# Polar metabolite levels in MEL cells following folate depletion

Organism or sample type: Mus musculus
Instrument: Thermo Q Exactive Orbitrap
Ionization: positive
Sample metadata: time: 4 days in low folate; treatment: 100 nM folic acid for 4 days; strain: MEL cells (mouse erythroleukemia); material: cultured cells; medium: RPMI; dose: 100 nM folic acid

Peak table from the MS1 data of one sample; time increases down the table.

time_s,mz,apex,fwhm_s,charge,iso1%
741,236.998,9.3e4,35,-,-
741,247.166,9.0e4,199,-,-
741,212.164,7.1e4,181,-,-
741,83.060,5.9e4,104,-,-
741,86.060,5.9e4,42,-,-
743,226.180,1.9e5,245,-,-
743,384.077,8.7e4,15,-,-
743,697.987,6.4e4,9,-,-
746,522.988,3.4e5,14,1,20
746,214.647,1.6e5,21,2,26
746,464.081,7.3e4,13,-,-
748,606.084,4.4e5,14,1,20
748,112.051,1.5e5,16,-,-
748,112.049,6.7e4,16,-,-
749,404.025,2.6e5,16,-,-
749,546.987,1.8e5,14,1,19
749,527.941,1.6e5,16,1,28
749,521.938,1.6e5,14,-,-
749,543.919,6.1e4,13,-,-
750,744.861,8.9e4,33,-,-
750,158.118,6.8e4,186,-,-
750,227.175,6.2e4,140,-,-
753,369.249,6.3e5,23,1,20
753,185.128,1.9e5,28,2,18
760,116.071,6.0e5,19,1,6
760,133.097,3.9e5,19,-,-
760,115.087,1.5e5,19,-,-
762,202.647,2.3e5,21,-,-
762,412.941,1.5e5,23,1,5
762,404.286,1.2e5,18,1,17
762,744.679,1.2e5,19,-,-
762,744.770,8.6e4,28,-,-
763,390.959,8.0e5,22,1,8
763,407.985,2.0e5,18,1,5
763,277.199,1.0e5,209,-,-
763,424.102,9.1e4,12,1,11
763,274.971,7.7e4,22,-,-
764,179.128,3.2e5,26,2,24
767,213.016,6.1e4,35,-,-
767,230.042,6.0e4,34,-,-
770,453.955,1.8e5,21,-,-
771,146.165,7.9e5,23,1,9
771,189.135,1.7e5,21,-,-
771,330.073,7.2e4,33,-,-
776,340.063,3.0e5,17,1,10
776,328.057,2.5e5,11,1,12
778,243.157,3.0e5,25,2,23
778,548.966,1.8e5,16,1,25
778,988.646,1.5e5,13,-,-
778,988.704,1.3e5,11,-,-
781,988.468,7.8e4,10,-,-
781,526.997,2.1e5,15,1,13
785,372.035,1.1e5,11,-,-
787,422.036,1.0e5,13,-,-
787,603.023,7.1e4,17,-,-
787,659.670,6.5e4,7,-,-
787,581.040,5.7e4,10,-,-
787,405.009,3.3e5,12,1,11
787,444.031,2.8e5,16,-,-
788,586.993,3.9e5,15,1,26
788,561.944,3.7e5,15,1,12
788,562.993,3.5e5,15,-,-
788,598.068,3.4e5,13,1,18
788,567.946,1.8e5,18,1,25
788,257.153,1.1e5,10,-,-
788,583.925,1.0e5,16,-,-
788,581.004,9.0e4,13,-,-
788,364.065,7.1e4,19,-,-
790,152.057,1.3e5,21,-,-
790,148.097,7.7e4,458,-,-
790,585.959,6.8e4,18,-,-
791,780.064,1.1e5,6,-,-
791,952.521,5.8e4,6,-,-
794,477.063,1.9e5,12,-,-
796,857.369,1.9e5,30,-,-
796,247.093,1.0e5,37,-,-
796,127.061,7.8e4,38,-,-
799,714.976,5.7e5,28,-,-
799,780.154,8.9e4,7,-,-
799,321.912,6.5e4,62,-,-
800,779.609,4.8e5,39,-,-
800,779.336,2.8e5,36,-,-
800,779.972,1.4e5,27,-,-
800,857.669,1.3e5,15,-,-
800,659.747,1.3e5,30,-,-
800,857.569,1.2e5,34,-,-
800,659.978,1.1e5,12,-,-
800,952.519,7.9e4,7,-,-
800,857.868,5.9e4,6,-,-
802,779.518,4.9e5,39,-,-
802,715.059,3.1e5,34,-,-
802,857.269,1.4e5,28,-,-
802,779.244,1.2e5,19,-,-
802,952.632,7.4e4,19,-,-
806,714.476,6.4e5,31,-,-
806,779.791,3.5e5,36,-,-
806,715.143,1.9e5,33,-,-
806,659.824,1.4e5,18,-,-
806,659.670,1.4e5,7,-,-
806,257.153,7.8e4,15,-,-
806,151.096,7.6e4,240,-,-
806,709.889,7.5e4,6,-,-
806,713.305,7.3e4,6,-,-
806,705.223,6.7e4,9,-,-
808,779.700,4.0e5,40,-,-
808,779.882,2.3e5,45,-,-
808,991.555,6.9e4,6,-,-
809,186.124,7.3e4,30,-,-
811,857.168,1.0e5,21,-,-
811,659.901,9.5e4,33,-,-
812,255.097,5.4e5,41,1,12
812,714.392,2.8e5,28,-,-
812,857.469,2.0e5,34,-,-
812,171.186,9.3e4,49,-,-
812,709.720,6.2e4,6,-,-
812,142.948,6.0e4,58,-,-
812,713.474,5.5e4,7,-,-
814,835.152,8.2e4,7,-,-
815,793.643,1.2e5,7,-,-
815,793.395,8.0e4,10,-,-
815,234.077,7.3e4,116,-,-
815,705.137,5.9e4,16,-,-
817,779.427,4.4e5,39,-,-
817,881.604,1.2e5,13,-,-
817,991.745,9.8e4,6,-,-
817,857.868,9.6e4,9,-,-
817,991.806,9.4e4,13,-,-
817,933.581,6.9e4,6,-,-
817,715.310,6.6e4,6,-,-
817,74.098,5.5e4,27,-,-
818,659.593,7.1e4,7,-,-
818,216.632,5.7e4,27,-,-
820,835.206,1.0e5,7,-,-
820,835.415,8.3e4,6,-,-
821,933.347,1.7e5,16,-,-
821,933.641,1.6e5,7,-,-
821,991.616,1.4e5,22,-,-
821,212.212,1.4e5,213,-,-
821,933.522,1.3e5,13,-,-
821,793.595,9.7e4,12,-,-
821,835.361,8.2e4,6,-,-
821,952.632,7.2e4,12,-,-
821,705.221,5.9e4,6,-,-
823,130.086,5.0e5,19,-,-
823,167.154,2.4e5,291,-,-
823,154.124,2.0e5,19,-,-
823,148.116,1.4e5,19,-,-
823,835.259,1.4e5,6,-,-
823,793.443,9.3e4,9,-,-
823,103.955,6.1e4,39,-,-
824,186.196,1.2e5,464,-,-
824,793.347,7.5e4,7,-,-
824,539.993,7.0e4,16,-,-
826,137.103,7.9e5,19,-,-
826,881.660,8.3e4,9,-,-
827,933.405,1.4e5,25,-,-
827,991.804,1.2e5,6,-,-
827,90.095,1.1e5,16,-,-
827,84.081,7.3e4,19,-,-
827,149.013,6.2e4,51,-,-
829,933.286,2.0e5,6,-,-
829,881.550,1.1e5,12,-,-
829,835.467,9.8e4,7,-,-
830,991.553,1.5e5,7,-,-
830,793.592,1.1e5,7,-,-
830,755.804,8.2e4,6,-,-
830,881.490,6.9e4,12,-,-
830,199.091,6.6e4,19,-,-
832,933.227,1.6e5,10,-,-
832,755.708,1.3e5,9,-,-
832,835.310,1.2e5,12,-,-
832,128.071,1.2e5,25,-,-
832,857.568,1.1e5,10,-,-
832,793.643,9.7e4,6,-,-
833,933.345,1.6e5,6,-,-
833,991.681,1.6e5,10,-,-
833,89.107,1.0e5,65,-,-
833,991.931,8.3e4,6,-,-
833,835.099,8.1e4,7,-,-
833,144.138,6.4e4,60,-,-
835,141.139,2.0e5,345,-,-
835,156.149,8.0e4,67,-,-
835,835.153,7.9e4,10,-,-
838,991.804,8.0e4,9,-,-
839,184.181,4.0e5,344,-,-
839,217.191,8.4e4,186,-,-
839,198.001,5.7e4,88,-,-
842,933.289,9.1e4,6,-,-
844,835.365,1.1e5,6,-,-
844,793.394,9.5e4,6,-,-
844,144.927,7.3e4,58,-,-
844,162.929,7.1e4,54,-,-
844,185.092,5.6e4,138,-,-
845,933.525,7.4e4,6,-,-
845,197.017,7.2e4,93,-,-
848,835.413,1.6e5,6,-,-
848,857.569,6.8e4,16,-,-
850,175.109,4.5e5,16,-,-
851,70.065,3.2e5,7,-,-
852,218.186,1.7e5,65,-,-
